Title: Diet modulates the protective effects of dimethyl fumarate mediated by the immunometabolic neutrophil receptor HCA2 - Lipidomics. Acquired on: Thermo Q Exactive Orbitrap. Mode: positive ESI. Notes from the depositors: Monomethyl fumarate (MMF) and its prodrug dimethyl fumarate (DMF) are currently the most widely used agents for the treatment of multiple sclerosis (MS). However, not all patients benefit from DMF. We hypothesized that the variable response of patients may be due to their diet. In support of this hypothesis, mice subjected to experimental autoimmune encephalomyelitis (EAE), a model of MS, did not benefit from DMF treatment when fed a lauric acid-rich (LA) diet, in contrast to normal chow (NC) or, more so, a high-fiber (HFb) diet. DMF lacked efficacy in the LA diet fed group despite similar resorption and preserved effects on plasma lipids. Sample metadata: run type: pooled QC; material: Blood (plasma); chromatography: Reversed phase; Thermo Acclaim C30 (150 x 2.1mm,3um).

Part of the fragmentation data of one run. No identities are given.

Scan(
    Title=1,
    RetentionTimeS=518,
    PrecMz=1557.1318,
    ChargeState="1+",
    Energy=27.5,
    peaks=[(146.981, 40), (178.030, 19), (180.975, 18), (248.517, 23), (290.718, 23), (298.250, 25), (341.698, 24), (342.475, 27), (376.170, 30), (412.428, 29), (542.492, 100), (543.498, 44), (666.489, 82), (667.494, 71), (671.506, 85), (672.506, 44), (1049.828, 40), (1392.184, 36)]
)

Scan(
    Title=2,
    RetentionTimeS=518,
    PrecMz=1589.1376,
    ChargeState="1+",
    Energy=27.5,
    peaks=[(123.788, 7), (127.073, 7), (131.011, 8), (146.982, 9), (183.133, 9), (184.074, 100), (207.139, 10), (290.093, 13), (340.372, 12), (359.295, 15), (596.326, 16), (645.486, 20), (693.848, 17), (772.973, 13), (782.565, 15), (1340.673, 18)]
)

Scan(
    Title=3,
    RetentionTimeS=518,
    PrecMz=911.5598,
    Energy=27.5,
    peaks=[(80.101, 35), (86.089, 37), (86.097, 80), (91.949, 80), (91.954, 81), (97.986, 39), (208.060, 44), (646.494, 100), (770.480, 53), (789.209, 44)]
)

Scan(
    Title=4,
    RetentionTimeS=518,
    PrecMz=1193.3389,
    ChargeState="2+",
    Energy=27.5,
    peaks=[(184.526, 19), (195.712, 19), (329.065, 20), (484.347, 23), (542.492, 94), (645.489, 89), (666.488, 100), (671.511, 46), (725.563, 60), (769.494, 46), (795.498, 33), (828.553, 43), (854.570, 39), (888.548, 32), (1049.466, 29), (2021.888, 41)]
)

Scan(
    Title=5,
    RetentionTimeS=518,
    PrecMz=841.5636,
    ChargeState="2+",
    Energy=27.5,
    peaks=[(150.396, 48), (207.007, 55), (239.596, 55), (503.725, 86), (542.046, 68), (667.428, 85), (1309.490, 94), (1389.821, 88), (1614.294, 100)]
)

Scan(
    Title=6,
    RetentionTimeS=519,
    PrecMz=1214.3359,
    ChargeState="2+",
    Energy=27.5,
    peaks=[(231.545, 28), (283.184, 36), (542.495, 63), (645.485, 100), (666.485, 50), (769.483, 53), (822.080, 41), (828.547, 53), (829.556, 44), (2038.677, 56)]
)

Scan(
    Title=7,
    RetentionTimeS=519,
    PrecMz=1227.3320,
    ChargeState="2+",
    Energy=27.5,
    peaks=[(173.945, 33), (299.484, 42), (336.925, 41), (438.335, 42), (542.490, 78), (555.135, 48), (645.491, 100), (666.485, 73), (667.496, 70), (725.558, 53), (854.569, 75), (1023.512, 52), (1278.705, 54), (1873.041, 62)]
)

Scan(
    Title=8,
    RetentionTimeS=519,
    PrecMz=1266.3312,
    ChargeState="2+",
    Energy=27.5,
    peaks=[(446.558, 41), (645.492, 100), (646.488, 81), (769.483, 69), (828.562, 47), (829.562, 61), (876.557, 45), (1136.765, 42), (1162.157, 48), (1329.209, 46)]
)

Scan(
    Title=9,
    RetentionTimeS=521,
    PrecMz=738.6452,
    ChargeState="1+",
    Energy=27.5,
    peaks=[(86.097, 4), (184.074, 100)]
)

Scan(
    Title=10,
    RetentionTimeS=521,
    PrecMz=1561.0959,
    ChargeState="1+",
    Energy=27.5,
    peaks=[(133.587, 18), (136.614, 25), (146.981, 100), (146.991, 20), (160.275, 22), (168.780, 24), (184.074, 35), (247.683, 22), (571.467, 51), (645.492, 89), (646.493, 79), (672.515, 36), (754.541, 46), (769.484, 48)]
)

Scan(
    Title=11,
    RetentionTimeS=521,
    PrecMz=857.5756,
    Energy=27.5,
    peaks=[(78.013, 23), (86.097, 52), (91.953, 100), (117.856, 24), (128.833, 25), (131.119, 29), (146.983, 75), (184.074, 57), (402.755, 28), (446.133, 27), (654.410, 32), (674.508, 92)]
)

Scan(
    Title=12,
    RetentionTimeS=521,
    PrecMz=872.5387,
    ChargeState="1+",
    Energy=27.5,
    peaks=[(86.097, 22), (91.951, 100), (146.982, 61), (249.719, 14), (251.764, 12), (264.284, 11), (272.161, 13), (296.867, 12), (621.488, 64), (714.650, 12), (745.487, 16), (804.547, 16)]
)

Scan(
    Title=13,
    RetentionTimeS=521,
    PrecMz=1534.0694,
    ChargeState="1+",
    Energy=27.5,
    peaks=[(111.980, 28), (136.424, 26), (146.982, 100), (154.578, 27), (181.563, 27), (645.482, 87), (1055.680, 36)]
)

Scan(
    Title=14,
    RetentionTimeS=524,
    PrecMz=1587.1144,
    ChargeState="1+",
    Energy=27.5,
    peaks=[(145.849, 24), (146.982, 100), (287.312, 37), (287.997, 43), (330.824, 47), (367.844, 41), (672.511, 81), (695.471, 62), (733.739, 51), (1352.948, 62)]
)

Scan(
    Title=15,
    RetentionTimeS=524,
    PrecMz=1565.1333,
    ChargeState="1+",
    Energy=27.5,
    peaks=[(110.716, 6), (121.623, 5), (129.283, 5), (146.981, 11), (163.213, 6), (184.074, 100), (190.228, 7), (276.307, 8), (337.268, 9), (542.487, 11), (555.665, 11), (645.496, 11)]
)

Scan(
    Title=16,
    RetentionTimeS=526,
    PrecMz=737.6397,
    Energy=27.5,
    peaks=[(86.097, 4), (91.954, 5), (184.074, 100), (186.079, 3)]
)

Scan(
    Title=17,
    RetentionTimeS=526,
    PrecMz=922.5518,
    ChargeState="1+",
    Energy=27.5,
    peaks=[(80.932, 6), (86.097, 22), (91.950, 25), (107.021, 6), (126.998, 7), (146.982, 34), (158.877, 6), (397.918, 8), (445.473, 6), (507.147, 6), (625.617, 8), (649.513, 7), (671.502, 100), (795.487, 26), (854.565, 12)]
)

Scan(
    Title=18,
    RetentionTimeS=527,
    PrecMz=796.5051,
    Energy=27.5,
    peaks=[(86.097, 5), (91.951, 7), (146.982, 13), (184.074, 100), (185.077, 3), (523.472, 2), (545.454, 6), (669.446, 3), (728.514, 2)]
)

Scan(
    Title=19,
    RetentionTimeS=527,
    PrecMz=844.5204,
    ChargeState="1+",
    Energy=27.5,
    peaks=[(72.883, 39), (86.097, 57), (91.949, 96), (91.955, 71), (162.956, 100), (184.075, 55), (298.900, 45)]
)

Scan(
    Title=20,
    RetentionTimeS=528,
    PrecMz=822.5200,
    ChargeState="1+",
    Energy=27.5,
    peaks=[(83.928, 4), (86.097, 35), (91.953, 12), (146.982, 100), (162.957, 8), (164.955, 5), (184.074, 16), (185.078, 5), (225.834, 3), (240.105, 4), (549.489, 32), (571.472, 62), (695.464, 24), (754.535, 19), (755.505, 4)]
)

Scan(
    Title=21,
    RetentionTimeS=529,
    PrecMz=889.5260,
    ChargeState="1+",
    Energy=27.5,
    peaks=[(63.999, 7), (69.054, 6), (86.097, 32), (91.949, 11), (146.982, 46), (322.822, 8), (335.203, 7), (361.819, 7), (488.779, 8), (606.121, 10), (621.487, 100), (633.786, 9), (745.485, 37), (804.555, 14), (845.598, 8)]
)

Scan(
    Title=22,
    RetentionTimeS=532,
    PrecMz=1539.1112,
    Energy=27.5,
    peaks=[(146.983, 26), (184.074, 100), (185.079, 7), (188.059, 7), (363.353, 6), (621.483, 13), (622.488, 16), (623.493, 10), (746.480, 7), (774.083, 9), (1431.478, 9)]
)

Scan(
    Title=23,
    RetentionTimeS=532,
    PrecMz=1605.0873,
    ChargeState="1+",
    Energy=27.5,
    peaks=[(115.406, 20), (123.901, 17), (146.982, 45), (147.203, 22), (153.492, 19), (163.898, 20), (181.986, 19), (184.074, 40), (189.240, 21), (257.368, 27), (357.029, 29), (560.339, 32), (618.132, 37), (621.489, 100), (622.492, 90), (676.222, 33), (745.474, 56), (1501.953, 42)]
)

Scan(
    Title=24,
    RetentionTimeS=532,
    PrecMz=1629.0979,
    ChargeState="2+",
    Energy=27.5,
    peaks=[(277.287, 9), (383.031, 9), (413.031, 8), (616.642, 11), (621.487, 100), (622.493, 34), (639.635, 13), (745.481, 66), (746.484, 21), (754.543, 12), (804.552, 88), (805.563, 37)]
)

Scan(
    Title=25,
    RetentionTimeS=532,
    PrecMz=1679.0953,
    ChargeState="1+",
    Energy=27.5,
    peaks=[(124.460, 23), (143.721, 19), (146.981, 33), (160.737, 27), (172.631, 23), (216.085, 25), (236.313, 31), (330.167, 39), (432.433, 32), (432.878, 37), (621.490, 100), (703.101, 40), (779.163, 46), (1013.635, 55), (1062.507, 47)]
)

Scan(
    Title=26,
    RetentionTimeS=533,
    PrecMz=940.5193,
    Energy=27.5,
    peaks=[(73.008, 11), (86.097, 18), (87.084, 11), (91.953, 47), (97.929, 11), (106.886, 11), (146.982, 28), (154.823, 15), (169.979, 12), (180.155, 12), (287.182, 15), (441.371, 13), (489.692, 13), (621.487, 100), (804.542, 19), (821.549, 14)]
)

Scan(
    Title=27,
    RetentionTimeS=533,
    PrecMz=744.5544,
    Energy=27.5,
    peaks=[(73.922, 4), (74.890, 4), (88.965, 4), (91.951, 15), (184.074, 100), (241.094, 4), (395.837, 4), (605.349, 5), (630.772, 5), (687.753, 5)]
)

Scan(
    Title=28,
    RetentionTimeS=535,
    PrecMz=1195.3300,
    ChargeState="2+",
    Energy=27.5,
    peaks=[(198.090, 2), (313.275, 5), (489.239, 4), (599.506, 8), (600.509, 2), (621.488, 100), (622.491, 31), (745.481, 47), (746.484, 16), (804.554, 43), (805.558, 15)]
)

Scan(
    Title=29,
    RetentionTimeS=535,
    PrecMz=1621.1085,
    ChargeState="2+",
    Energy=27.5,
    peaks=[(303.711, 2), (425.902, 3), (489.240, 4), (599.511, 5), (621.487, 100), (622.490, 46), (623.497, 4), (745.480, 62), (746.483, 26), (804.554, 91), (805.559, 38), (806.568, 7), (829.056, 3), (1587.109, 8)]
)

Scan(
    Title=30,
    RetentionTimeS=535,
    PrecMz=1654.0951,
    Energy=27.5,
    peaks=[(132.827, 2), (146.982, 20), (184.074, 3), (206.894, 2), (245.286, 2), (248.533, 2), (468.471, 3), (489.240, 4), (502.873, 3), (565.642, 3), (599.508, 12), (621.488, 100), (622.489, 7), (659.914, 4), (739.473, 3), (745.479, 38), (804.553, 39), (805.550, 5), (861.769, 4), (1069.913, 4), (1315.576, 4)]
)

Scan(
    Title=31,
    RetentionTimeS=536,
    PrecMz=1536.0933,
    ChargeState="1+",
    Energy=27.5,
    peaks=[(115.316, 12), (117.449, 13), (131.961, 13), (133.268, 12), (146.982, 100), (184.074, 54), (185.945, 11), (268.029, 13), (335.924, 13), (400.382, 11), (571.471, 51), (572.474, 45), (621.489, 96), (622.490, 46), (695.462, 38), (696.472, 25), (745.475, 32), (754.540, 27), (779.095, 16), (804.547, 16)]
)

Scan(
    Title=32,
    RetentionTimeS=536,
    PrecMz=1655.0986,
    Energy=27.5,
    peaks=[(127.727, 2), (128.113, 2), (137.960, 2), (138.599, 2), (144.949, 3), (146.982, 25), (161.745, 2), (179.247, 3), (180.887, 3), (184.075, 4), (198.090, 4), (281.533, 3), (313.275, 3), (357.640, 4), (482.766, 4), (599.513, 11), (621.488, 100), (621.587, 6), (622.490, 52), (745.479, 37), (746.484, 22), (804.554, 42), (805.555, 20), (1194.803, 4), (1449.509, 5), (1470.620, 5)]
)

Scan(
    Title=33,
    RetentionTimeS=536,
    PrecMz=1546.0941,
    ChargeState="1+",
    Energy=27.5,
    peaks=[(127.527, 2), (140.483, 3), (146.983, 23), (172.168, 2), (182.799, 3), (184.074, 100), (196.451, 3), (197.366, 3), (313.274, 6), (371.548, 4), (448.961, 4), (489.239, 4), (599.505, 5), (621.487, 84), (622.492, 9), (745.481, 31), (804.558, 24), (970.530, 5)]
)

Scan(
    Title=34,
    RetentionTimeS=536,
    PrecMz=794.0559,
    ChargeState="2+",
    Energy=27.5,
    peaks=[(125.000, 2), (184.074, 100), (185.077, 7), (263.763, 2), (345.488, 2), (367.302, 2), (997.962, 3)]
)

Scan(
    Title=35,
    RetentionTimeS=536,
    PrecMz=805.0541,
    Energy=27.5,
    peaks=[(69.053, 4), (71.086, 3), (81.070, 3), (85.102, 2), (86.097, 42), (91.055, 3), (91.950, 10), (95.086, 3), (133.101, 2), (146.982, 97), (191.989, 2), (313.274, 9), (392.691, 2), (489.239, 4), (599.506, 9), (621.487, 100), (622.491, 20), (640.953, 2), (680.379, 2), (745.478, 11), (746.474, 3)]
)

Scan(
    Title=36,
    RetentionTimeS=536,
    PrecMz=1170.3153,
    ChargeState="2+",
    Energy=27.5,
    peaks=[(161.870, 7), (172.758, 7), (189.413, 8), (420.023, 9), (450.890, 11), (479.163, 14), (571.471, 22), (578.698, 11), (621.488, 100), (622.491, 12), (695.462, 23), (745.479, 46), (754.535, 18), (804.554, 45), (947.788, 12), (983.123, 12), (1869.843, 15)]
)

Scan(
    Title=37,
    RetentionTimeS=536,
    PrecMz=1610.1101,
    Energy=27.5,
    peaks=[(112.391, 6), (146.982, 34), (161.297, 7), (172.536, 7), (184.074, 14), (209.681, 11), (266.239, 10), (489.089, 12), (526.330, 12), (621.486, 100), (622.491, 32), (645.495, 14), (745.481, 29), (804.556, 30), (805.562, 15)]
)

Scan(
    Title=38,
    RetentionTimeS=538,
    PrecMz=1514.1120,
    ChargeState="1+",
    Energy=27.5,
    peaks=[(125.000, 3), (184.074, 100), (732.553, 2)]
)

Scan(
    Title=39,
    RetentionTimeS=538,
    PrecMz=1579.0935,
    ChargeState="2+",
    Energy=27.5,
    peaks=[(243.601, 8), (345.436, 11), (348.089, 10), (491.877, 10), (621.487, 100), (622.494, 48), (623.501, 14), (729.499, 12), (745.484, 57), (746.487, 32), (804.547, 46), (805.559, 50), (806.563, 14), (1148.851, 12)]
)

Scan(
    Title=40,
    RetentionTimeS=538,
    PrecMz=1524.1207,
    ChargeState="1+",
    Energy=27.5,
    peaks=[(125.000, 4), (184.074, 100), (782.572, 3)]
)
